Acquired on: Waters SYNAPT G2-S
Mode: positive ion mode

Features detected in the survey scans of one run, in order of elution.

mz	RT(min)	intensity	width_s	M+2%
243.134	3.43	5.5e2	6	-
132.080	3.43	5.4e2	25	-
275.090	3.43	5.3e2	15	-
392.244	3.43	5.2e2	32	-
372.236	3.45	2.8e3	21	-
266.138	3.45	2.0e3	20	-
182.190	3.45	1.9e3	32	-
154.072	3.45	1.1e3	18	-
296.196	3.45	9.8e2	13	-
225.123	3.45	8.5e2	23	-
212.091	3.45	7.0e2	22	-
153.040	3.45	6.6e2	14	-
329.151	3.45	6.5e2	18	-
238.154	3.45	5.7e2	13	-
343.150	3.45	5.3e2	19	-
282.180	3.45	5.2e2	19	-
165.127	3.45	5.2e2	23	-
177.163	3.47	1.4e3	16	-
504.119	3.47	9.8e2	21	-
182.117	3.47	9.7e2	16	-
247.074	3.47	8.6e2	14	-
200.127	3.47	8.4e2	14	-
463.252	3.47	7.9e2	7	-
166.072	3.47	7.7e2	24	-
191.106	3.47	7.2e2	11	-
315.136	3.47	7.2e2	11	-
424.196	3.47	6.9e2	9	-
168.101	3.47	5.9e2	37	-
295.125	3.47	5.6e2	19	-
306.963	3.48	1.7e3	33	-
335.108	3.48	1.5e3	5	-
322.938	3.48	1.4e3	32	-
331.132	3.48	1.3e3	8	-
136.075	3.48	1.1e3	21	-
210.111	3.48	1.0e3	20	-
198.112	3.48	9.7e2	14	-
445.110	3.48	7.2e2	6	-
256.153	3.48	7.2e2	12	-
310.211	3.50	1.3e3	17	-
269.008	3.50	1.1e3	31	-
